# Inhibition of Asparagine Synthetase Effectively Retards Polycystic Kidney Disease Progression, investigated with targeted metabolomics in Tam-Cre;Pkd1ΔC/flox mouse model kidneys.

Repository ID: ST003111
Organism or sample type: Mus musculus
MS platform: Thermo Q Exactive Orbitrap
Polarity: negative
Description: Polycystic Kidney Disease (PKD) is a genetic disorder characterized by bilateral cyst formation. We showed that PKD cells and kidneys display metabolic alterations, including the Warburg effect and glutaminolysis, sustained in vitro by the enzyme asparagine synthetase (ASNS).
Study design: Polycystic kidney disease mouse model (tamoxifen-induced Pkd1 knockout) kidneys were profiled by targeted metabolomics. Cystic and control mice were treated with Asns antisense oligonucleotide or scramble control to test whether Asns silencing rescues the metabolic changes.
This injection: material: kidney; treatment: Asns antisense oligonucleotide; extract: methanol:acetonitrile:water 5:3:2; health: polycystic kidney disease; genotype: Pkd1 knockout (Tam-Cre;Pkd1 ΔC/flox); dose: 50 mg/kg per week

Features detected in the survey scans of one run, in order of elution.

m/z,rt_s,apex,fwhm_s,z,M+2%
556.268,119,3.1e5,1,-,-
391.234,119,7.4e4,4,-,-
651.376,119,7.0e4,1,-,-
453.286,119,6.7e4,1,-,-
441.253,119,6.7e5,1,1,-
129.092,119,2.9e5,4,-,-
323.190,119,2.8e5,1,-,-
374.201,119,1.9e5,1,-,-
761.581,119,1.6e5,9,-,-
412.253,119,9.7e4,2,-,-
745.550,119,9.1e4,5,-,-
415.197,119,7.0e4,6,-,-
436.253,120,4.9e5,1,1,-
485.279,120,4.1e5,1,-,-
713.352,120,2.1e5,1,1,-
509.288,120,1.8e5,2,-,-
177.092,120,1.3e5,2,-,-
311.187,120,1.1e5,2,-,-
162.002,120,1.0e5,1,-,-
277.144,120,2.2e5,2,-,-
529.305,120,2.2e5,1,-,-
313.145,120,1.2e5,1,-,-
407.244,120,1.0e5,2,-,-
306.161,120,9.3e4,1,-,-
800.545,120,7.6e4,6,-,-
820.598,120,7.2e4,16,-,-
113.061,120,6.9e4,8,-,-
703.413,120,6.6e4,1,-,-
215.165,120,7.3e5,2,1,-
388.253,120,5.4e5,1,1,-
409.236,120,2.1e5,2,-,-
573.330,120,2.1e5,1,-,-
299.186,120,1.6e5,2,-,-
400.216,120,1.6e5,1,-,-
438.268,120,1.6e5,1,-,-
653.301,120,1.4e5,2,-,-
612.261,120,1.3e5,2,-,-
530.301,120,7.8e4,2,-,-
358.123,120,6.8e4,2,-,-
269.212,120,6.6e4,5,-,-
845.611,120,5.4e5,19,-,-
199.134,120,5.0e5,2,1,-
106.041,120,4.6e5,1,-,-
834.529,120,3.8e5,11,1,-
805.580,120,2.7e5,10,-,-
461.249,120,2.7e5,1,2,-
446.170,120,2.5e5,19,-,-
590.347,120,2.4e5,2,1,-
852.576,120,2.4e5,18,-,-
604.362,120,2.3e5,2,1,-
854.592,120,2.0e5,13,1,-
415.234,120,1.8e5,2,1,-
66.591,120,1.6e5,1,-,-
362.172,120,1.3e5,1,-,-
480.310,120,1.1e5,2,-,-
638.331,120,1.1e5,2,-,-
403.195,120,1.1e5,2,-,-
415.225,120,1.0e5,1,-,-
367.231,120,9.4e4,2,-,-
439.125,120,9.0e4,1,-,-
89.285,120,6.7e4,11,-,-
448.274,121,7.6e5,2,1,-
307.195,121,4.6e5,2,-,-
351.218,121,2.7e5,2,1,-
395.244,121,1.8e5,1,-,-
481.295,121,1.7e5,1,-,-
152.035,121,1.3e5,3,-,-
411.242,121,1.0e5,1,-,-
169.087,121,9.8e4,6,-,-
407.187,121,9.0e4,2,-,-
241.108,121,8.0e4,7,-,-
276.182,121,6.9e4,1,-,-
431.177,121,6.7e4,7,-,-
828.577,121,6.9e5,15,1,-
524.299,121,6.5e5,2,1,-
389.197,121,5.4e5,1,1,-
165.056,121,4.2e5,1,1,-
403.213,121,2.7e5,2,1,-
439.270,121,1.7e5,1,-,-
483.297,121,1.2e5,1,-,-
527.322,121,9.3e4,1,-,-
426.232,121,8.6e4,1,-,-
375.277,121,8.0e4,2,-,-
561.814,121,2.6e5,1,2,-
403.140,121,2.5e5,1,1,-
417.155,121,2.4e5,2,1,-
753.383,121,1.7e5,1,-,-
729.383,121,1.6e5,1,-,-
464.284,121,8.4e4,1,-,-
806.582,121,7.3e4,14,-,-
566.383,121,7.1e4,2,-,-
261.985,121,6.6e4,15,-,-
557.297,121,6.5e4,1,-,-
257.176,121,4.1e5,2,1,-
353.215,121,2.5e5,3,1,-
911.461,121,1.3e5,1,2,-
879.595,121,9.9e4,5,-,-
209.155,121,6.5e4,1,-,-
391.226,122,8.0e5,1,1,-
842.592,122,6.5e5,18,1,-
417.211,122,4.8e5,1,1,-
462.257,122,1.8e5,1,2,-
89.174,122,1.5e5,14,-,-
285.171,122,1.1e5,4,-,-
236.105,122,8.6e4,1,-,-
305.082,122,7.3e4,1,-,-
552.367,122,6.8e4,2,-,-
425.258,122,7.8e5,1,1,-
270.207,122,6.6e5,2,1,-
804.574,122,5.9e5,15,-,-
841.579,122,5.5e5,18,-,-
390.268,122,4.7e5,1,1,-
866.592,122,2.2e5,18,-,-
291.160,122,1.7e5,2,-,-
232.098,122,1.6e5,1,-,-
903.965,122,1.4e5,1,-,-
773.534,122,1.3e5,5,1,-
406.263,122,1.2e5,1,-,-
482.756,122,1.2e5,5,-,-
678.362,122,7.7e4,1,-,-
80.917,122,5.7e5,3,-,-
469.284,122,4.4e5,1,1,-
366.222,122,3.0e5,4,-,-
878.592,122,1.9e5,7,-,-
856.606,122,1.1e5,10,-,-
475.265,122,1.0e5,1,2,-
412.171,122,9.4e4,6,-,-
341.091,122,6.7e4,5,-,-
311.186,122,6.6e4,1,-,-
622.336,123,1.3e5,2,1,-
269.176,123,1.1e5,6,-,-
416.284,123,9.7e4,1,-,-
432.279,123,8.5e4,1,-,-
309.171,123,6.6e5,2,1,-
391.213,123,3.6e5,2,1,-
405.228,123,2.6e5,2,1,-
197.061,123,2.2e5,1,-,-
513.310,123,1.8e5,1,-,-
490.281,123,1.5e5,2,-,-
557.336,123,7.8e4,1,-,-
431.228,123,6.6e4,8,-,-
818.588,123,4.8e5,19,-,-
143.108,123,3.7e5,1,-,-
211.127,123,1.5e5,9,-,-
155.108,123,1.4e5,2,-,-
853.579,123,1.4e5,13,-,-
870.622,123,1.4e5,3,-,-
144.923,123,1.0e5,14,-,-
389.237,123,1.0e5,10,-,-
844.607,123,8.1e5,21,-,-
401.302,123,7.6e5,1,1,-
387.286,123,5.3e5,1,1,26
333.247,123,4.7e5,1,-,-
255.079,123,1.6e5,2,-,-
90.731,123,1.3e5,14,-,-
416.248,123,1.2e5,1,-,-
571.312,123,1.2e5,2,-,-
297.047,123,1.1e5,2,-,-
838.560,123,9.4e4,11,-,-
837.548,123,8.2e4,3,-,-
359.262,123,7.1e4,12,-,-
366.220,124,4.6e5,4,-,-
850.560,124,2.1e5,14,-,-
365.236,124,1.7e5,1,-,-
812.535,124,1.6e5,11,-,-
438.299,124,1.2e5,2,-,-
439.273,124,1.1e5,1,-,-
463.265,124,9.1e4,2,2,-
166.051,124,7.8e4,2,-,-
760.513,124,7.4e4,7,-,-
257.076,124,7.3e4,1,-,-
489.278,124,5.4e5,2,-,-
229.181,124,3.5e5,2,-,-
215.051,124,2.5e5,2,-,-
482.254,124,2.2e5,5,-,-
379.234,124,1.6e5,1,-,-
277.145,124,1.2e5,2,-,-
371.226,124,1.1e5,12,-,-
437.267,124,1.0e5,2,-,-
869.610,124,9.5e4,16,-,-
476.273,124,8.8e4,1,-,-
377.246,124,7.6e4,1,-,-
343.231,124,7.0e4,6,-,-
766.539,124,6.7e4,5,-,-
297.244,124,6.5e4,11,-,-
375.281,124,9.8e4,4,-,-
229.145,124,7.7e4,5,-,-
409.263,124,1.3e5,2,-,-
349.242,124,1.2e5,1,-,-
327.254,124,8.1e4,1,-,-
832.513,124,6.9e4,11,-,-
117.929,125,5.6e5,8,-,-
430.263,125,4.6e5,1,1,-
106.041,125,2.8e5,2,-,-
237.150,125,2.0e5,1,-,-
434.294,125,1.4e5,1,-,-
193.087,125,1.3e5,2,-,-
257.133,125,7.4e4,11,-,-
299.186,125,2.9e5,2,-,-
418.300,125,9.1e4,1,-,-
281.176,125,7.5e4,2,-,-
453.287,125,6.8e4,4,-,-
557.321,125,2.2e5,3,-,-
473.403,125,1.5e5,2,1,-
315.218,125,1.0e5,3,-,-
638.440,125,1.0e5,1,-,-
608.318,125,9.8e4,2,-,-
286.202,125,9.0e4,1,-,-
480.309,126,7.2e5,2,1,-
530.302,126,5.5e5,3,1,37
419.257,126,4.4e5,1,1,-
293.176,126,3.9e5,2,1,-
271.192,126,3.1e5,2,-,-
585.328,126,2.2e5,2,1,-
226.181,126,8.8e4,1,-,-
138.588,126,8.4e4,2,-,-
117.929,126,7.1e5,1,-,-
224.028,126,4.1e5,1,-,-
207.106,126,2.2e5,5,-,-
846.615,126,1.5e5,6,-,-
227.202,126,1.1e5,3,-,-
636.349,126,8.2e4,4,-,-
449.312,126,6.8e4,2,-,-
341.270,126,2.1e5,1,-,-
259.137,126,1.5e5,1,-,-
357.228,126,1.5e5,3,-,-
346.177,126,1.5e5,1,-,-
285.065,126,1.4e5,1,-,-
305.176,126,9.5e4,2,-,-
163.040,126,9.2e4,1,-,-
351.217,126,8.8e4,5,-,-
93.824,126,8.1e4,4,-,-
97.328,126,8.0e4,2,-,-
857.610,126,6.6e4,4,-,-
447.168,126,6.6e4,3,-,-
421.263,126,2.1e5,12,-,-
311.117,126,1.6e5,10,-,-
245.121,126,8.7e4,1,-,-
335.223,126,7.2e4,6,-,-
384.175,126,6.7e4,7,-,-
283.191,127,2.2e5,2,1,-
193.123,127,1.4e5,1,-,-
436.283,127,6.7e4,3,-,-
177.092,127,9.2e4,1,-,-
359.120,127,6.7e4,6,-,-
395.244,127,1.6e5,1,-,-
692.451,127,1.3e5,5,1,-
251.060,127,1.2e5,2,-,-
624.352,127,6.5e4,2,-,-
357.123,128,5.3e5,15,1,-
371.138,128,3.5e5,11,-,-
417.268,128,2.4e5,15,-,-
694.430,128,2.3e5,8,1,-
412.173,128,2.3e5,3,-,-
375.306,128,1.5e5,6,-,-
315.197,128,1.5e5,1,-,-
430.182,128,1.3e5,9,-,-
195.139,128,1.3e5,2,-,-
560.330,128,1.1e5,4,-,-
419.283,128,1.1e5,14,-,-
585.352,128,9.9e4,4,-,-
93.824,128,9.9e4,2,-,-
287.186,128,8.6e4,1,-,-
385.171,128,7.2e4,8,-,-
766.539,128,6.7e4,4,-,-
871.626,128,6.6e4,7,-,-
243.197,128,7.1e5,2,1,-
640.292,128,5.6e5,4,-,-
383.175,128,4.5e5,14,-,-
223.134,128,3.3e5,1,-,-
443.196,128,3.1e5,13,1,-
366.164,128,2.7e5,12,-,-
508.341,128,1.6e5,2,-,-
341.233,128,1.3e5,2,-,-
97.328,128,1.0e5,2,-,-
638.368,128,1.0e5,2,-,-
559.337,128,9.8e4,4,-,-
377.273,128,7.6e4,2,-,-
900.506,128,6.6e4,2,-,-
708.446,128,2.3e5,8,-,-
227.165,128,5.7e5,2,1,-
325.078,128,1.2e5,1,-,-
313.202,128,7.5e4,3,-,-
498.262,128,7.0e4,3,-,-
157.123,129,7.0e5,1,-,-
445.200,129,6.8e5,1,1,-
641.295,129,2.2e5,4,-,-
864.576,129,2.2e5,15,1,-
207.139,129,1.9e5,2,-,-
219.103,129,1.8e5,1,-,-
243.160,129,1.2e5,4,-,-
249.150,129,7.7e4,2,-,-
297.207,129,7.6e4,4,-,-
185.155,129,6.8e4,2,-,-
420.251,129,3.8e5,1,1,-
558.333,129,2.2e5,4,-,-
434.266,129,2.2e5,1,-,-
374.245,129,2.0e5,1,-,-
253.123,129,1.9e5,1,-,-
793.535,129,6.9e4,6,-,-
285.207,129,3.8e5,1,1,-
299.223,129,1.5e5,2,-,-
267.114,129,1.2e5,2,-,-
222.077,129,1.1e5,1,-,-
459.202,130,7.6e5,1,1,-
371.244,130,5.0e5,2,1,-
158.127,130,4.5e5,1,-,-
375.277,130,2.8e5,5,-,-
169.123,130,1.7e5,3,-,-
97.328,130,1.3e5,2,-,-
776.499,130,3.6e5,1,-,-
851.564,130,1.2e5,14,-,-
739.941,130,1.1e5,2,-,-
893.611,130,1.1e5,8,-,-
351.187,130,1.0e5,2,-,-
770.454,130,9.1e4,5,-,-
365.182,130,7.1e4,2,-,-
185.118,130,6.7e4,2,-,-
241.181,130,4.7e5,2,1,-
839.487,130,2.0e5,1,1,-
666.399,130,7.9e4,6,-,-
680.487,130,7.6e4,1,-,-
305.191,130,7.6e4,2,-,-
604.462,130,1.8e5,1,-,-
321.063,130,1.6e5,1,-,-
631.515,130,1.6e5,2,-,-
329.233,130,1.2e5,2,-,-
109.041,130,8.1e4,4,-,-
87.801,130,7.6e4,2,-,-
106.041,131,6.1e5,1,-,-
405.268,131,2.2e5,12,-,-
97.328,131,1.2e5,2,-,-
435.278,131,1.2e5,11,-,-
307.078,131,1.1e5,1,-,-
118.016,131,7.0e4,12,-,-
357.247,131,2.2e5,12,-,-
253.181,131,1.7e5,2,-,-
293.176,131,1.4e5,2,-,-
289.087,131,1.3e5,1,-,-
194.082,131,5.3e5,1,-,-
815.487,131,3.1e5,2,-,-
297.171,131,1.7e5,1,-,-
283.155,131,1.3e5,1,-,-
348.203,131,7.4e4,2,-,-
276.088,131,7.0e4,1,-,-
429.180,131,6.6e5,15,-,-
96.168,131,5.0e5,1,-,-
868.512,131,3.9e5,1,-,-
403.252,131,2.8e5,14,-,-
965.428,131,2.8e5,1,1,-
96.279,131,2.2e5,1,-,-
574.451,131,2.0e5,1,-,-
489.147,131,1.1e5,9,-,-
343.231,131,9.3e4,8,-,-
403.289,132,5.7e5,16,1,15
391.289,132,2.7e5,10,-,-
381.195,132,2.3e5,9,-,-
339.236,132,2.2e5,9,-,-
638.277,132,1.9e5,3,-,-
375.258,132,1.7e5,8,-,-
427.182,132,1.6e5,9,-,-
363.185,132,1.2e5,7,-,-
309.207,132,7.8e4,6,-,-
778.514,132,8.0e5,1,1,-
566.346,132,7.6e5,3,1,-
403.325,132,6.8e5,18,-,-
587.238,132,7.4e4,3,-,-
688.581,132,7.1e4,3,-,-
556.318,132,7.0e4,3,-,-
439.183,132,6.7e4,4,-,-
195.139,132,6.9e5,1,-,-
611.402,132,3.9e5,6,1,-
367.161,132,2.7e5,9,-,-
509.261,132,2.3e5,6,1,-
525.435,132,1.6e5,1,-,-
93.824,132,1.5e5,4,-,-
709.449,132,1.4e5,3,-,-
267.197,132,1.3e5,2,-,-
408.287,132,7.1e4,3,-,-
404.255,132,7.0e4,7,-,-
428.874,133,6.3e5,1,-,-
430.871,133,6.3e5,1,-,-
389.274,133,5.8e5,12,-,-
257.212,133,4.2e5,2,-,-
426.877,133,4.1e5,1,-,-
474.879,133,3.4e5,1,-,-
791.487,133,3.2e5,2,1,-
476.876,133,3.1e5,1,-,-
432.868,133,2.6e5,1,-,-
93.501,133,2.3e5,2,-,-
318.905,133,2.0e5,1,-,-
405.304,133,2.0e5,16,-,-
868.607,133,2.0e5,18,-,-
327.218,133,1.8e5,3,-,-
617.482,133,1.5e5,13,-,-
478.873,133,1.5e5,1,-,-
488.895,133,1.4e5,1,-,-
941.428,133,1.4e5,2,-,-
490.892,133,1.3e5,1,-,-
501.344,133,1.3e5,1,-,-
